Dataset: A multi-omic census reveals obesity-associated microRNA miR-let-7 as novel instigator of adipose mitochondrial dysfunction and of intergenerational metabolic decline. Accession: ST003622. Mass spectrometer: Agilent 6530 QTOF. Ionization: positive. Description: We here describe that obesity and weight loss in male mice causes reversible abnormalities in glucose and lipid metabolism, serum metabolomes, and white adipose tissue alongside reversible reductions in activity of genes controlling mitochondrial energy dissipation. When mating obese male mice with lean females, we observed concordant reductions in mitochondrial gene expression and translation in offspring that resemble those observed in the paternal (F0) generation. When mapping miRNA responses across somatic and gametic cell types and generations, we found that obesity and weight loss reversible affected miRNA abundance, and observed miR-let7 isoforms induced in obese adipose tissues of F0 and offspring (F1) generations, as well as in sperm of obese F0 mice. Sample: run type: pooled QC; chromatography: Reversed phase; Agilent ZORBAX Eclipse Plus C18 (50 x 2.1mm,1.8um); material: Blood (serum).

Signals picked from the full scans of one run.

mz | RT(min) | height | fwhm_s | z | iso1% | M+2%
709.279 | 4.36 | 1.0e3 | 3 | - | - | -
377.178 | 4.37 | 3.8e3 | 2 | 1 | 21 | -
125.986 | 4.37 | 3.0e3 | 31 | - | - | -
401.275 | 4.37 | 2.3e3 | 2 | - | - | -
276.175 | 4.37 | 9.7e2 | 2 | - | - | -
113.964 | 4.37 | 8.8e2 | 3 | - | - | -
312.148 | 4.37 | 7.9e2 | 3 | - | - | -
860.437 | 4.37 | 4.3e3 | 2 | 1 | 47 | -
207.067 | 4.37 | 1.5e3 | 2 | - | - | -
225.079 | 4.37 | 1.3e3 | 1 | - | - | -
744.145 | 4.37 | 1.1e3 | 2 | - | - | -
232.123 | 4.37 | 8.1e2 | 3 | - | - | -
415.255 | 4.38 | 4.0e3 | 2 | - | - | -
391.157 | 4.38 | 3.3e3 | 2 | - | - | -
386.202 | 4.38 | 2.3e3 | 2 | 1 | 26 | -
430.720 | 4.38 | 1.8e3 | 2 | - | - | -
188.070 | 4.38 | 1.5e3 | 2 | - | - | -
423.749 | 4.38 | 1.0e3 | 1 | - | - | -
744.379 | 4.38 | 9.8e2 | 2 | - | - | -
345.990 | 4.38 | 8.1e2 | 2 | - | - | -
453.211 | 4.38 | 2.8e3 | 2 | - | - | -
134.062 | 4.38 | 2.4e3 | 2 | - | - | -
76.040 | 4.38 | 2.4e3 | 2 | - | - | -
278.146 | 4.38 | 1.9e3 | 2 | - | - | -
257.098 | 4.38 | 1.6e3 | 3 | - | - | -
567.114 | 4.38 | 1.6e3 | 1 | - | - | -
428.190 | 4.38 | 1.4e3 | 2 | - | - | -
292.992 | 4.38 | 1.0e3 | 2 | - | - | -
149.986 | 4.38 | 7.0e2 | 2 | - | - | -
385.761 | 4.39 | 2.2e3 | 2 | - | - | -
421.168 | 4.39 | 1.3e3 | 4 | - | - | -
581.781 | 4.39 | 1.2e3 | 2 | - | - | -
195.995 | 4.39 | 9.5e2 | 26 | - | - | -
770.513 | 4.39 | 8.9e2 | 2 | - | - | -
183.097 | 4.39 | 8.6e2 | 9 | - | - | -
308.961 | 4.39 | 1.6e3 | 3 | - | - | -
349.989 | 4.39 | 9.1e2 | 2 | - | - | -
339.164 | 4.39 | 8.9e2 | 1 | - | - | -
476.270 | 4.39 | 8.8e2 | 2 | - | - | -
419.314 | 4.39 | 8.2e2 | 13 | - | - | -
109.076 | 4.39 | 7.2e2 | 3 | - | - | -
124.086 | 4.39 | 6.8e2 | 10 | - | - | -
114.127 | 4.40 | 4.1e3 | 1 | - | - | -
105.035 | 4.40 | 2.3e3 | 3 | - | - | -
238.108 | 4.40 | 1.2e3 | 5 | - | - | -
223.989 | 4.40 | 1.1e3 | 12 | - | - | -
145.048 | 4.40 | 1.1e3 | 5 | - | - | -
156.042 | 4.40 | 9.6e2 | 5 | - | - | -
362.233 | 4.40 | 7.8e2 | 3 | - | - | -
358.680 | 4.40 | 1.5e3 | 3 | - | - | -
77.039 | 4.40 | 1.1e3 | 2 | - | - | -
306.137 | 4.40 | 1.0e3 | 2 | - | - | -
358.184 | 4.41 | 3.3e3 | 2 | - | - | -
732.373 | 4.41 | 2.8e3 | 2 | 1 | 34 | -
737.333 | 4.41 | 1.9e3 | 2 | - | - | -
380.165 | 4.41 | 1.8e3 | 2 | - | - | -
226.018 | 4.41 | 1.2e3 | 2 | - | - | -
715.355 | 4.41 | 1.2e3 | 2 | - | - | -
813.892 | 4.42 | 2.0e3 | 2 | 2 | 83 | -
175.036 | 4.42 | 1.7e3 | 3 | - | - | -
267.045 | 4.42 | 1.6e3 | 2 | - | - | -
572.716 | 4.42 | 1.2e3 | 2 | 2 | 64 | -
958.368 | 4.42 | 9.3e2 | 2 | - | - | -
553.573 | 4.42 | 8.9e2 | 2 | - | - | -
784.078 | 4.42 | 7.9e2 | 2 | - | - | -
480.192 | 4.42 | 7.4e2 | 2 | - | - | -
473.197 | 4.42 | 4.0e3 | 2 | - | - | -
535.604 | 4.42 | 3.5e3 | 2 | 3 | 88 | -
127.113 | 4.42 | 3.1e3 | 3 | - | - | -
467.190 | 4.42 | 3.0e3 | 2 | 1 | 23 | -
429.231 | 4.42 | 2.8e3 | 2 | - | - | -
267.179 | 4.42 | 2.8e3 | 4 | - | - | -
343.138 | 4.42 | 2.1e3 | 2 | - | - | -
253.122 | 4.42 | 1.7e3 | 2 | - | - | -
512.577 | 4.42 | 1.2e3 | 3 | - | - | -
172.957 | 4.42 | 1.1e3 | 12 | - | - | -
280.154 | 4.42 | 9.6e2 | 1 | - | - | -
127.111 | 4.43 | 3.0e3 | 2 | - | - | -
242.061 | 4.43 | 8.9e2 | 2 | - | - | -
291.077 | 4.43 | 7.8e2 | 2 | - | - | -
213.110 | 4.43 | 1.3e3 | 4 | - | - | -
284.203 | 4.43 | 1.3e3 | 3 | - | - | -
59.056 | 4.43 | 1.1e3 | 6 | - | - | -
319.172 | 4.44 | 4.1e3 | 2 | - | - | -
167.032 | 4.44 | 3.1e3 | 2 | - | - | -
297.187 | 4.44 | 1.3e3 | 2 | - | - | -
261.985 | 4.44 | 1.1e3 | 2 | - | - | -
512.910 | 4.44 | 8.6e2 | 2 | - | - | -
955.416 | 4.44 | 7.5e2 | 2 | - | - | -
421.206 | 4.44 | 2.3e3 | 2 | - | - | -
459.280 | 4.44 | 1.9e3 | 2 | - | - | -
217.121 | 4.44 | 1.0e3 | 3 | - | - | -
226.138 | 4.44 | 8.3e2 | 4 | - | - | -
90.007 | 4.44 | 7.2e2 | 3 | - | - | -
205.099 | 4.44 | 6.8e2 | 5 | - | - | -
380.192 | 4.45 | 2.0e3 | 2 | - | - | -
136.052 | 4.45 | 1.1e3 | 4 | - | - | -
776.403 | 4.45 | 1.1e3 | 2 | 1 | 35 | -
309.135 | 4.45 | 9.7e2 | 6 | - | - | -
465.189 | 4.45 | 9.5e2 | 4 | - | - | -
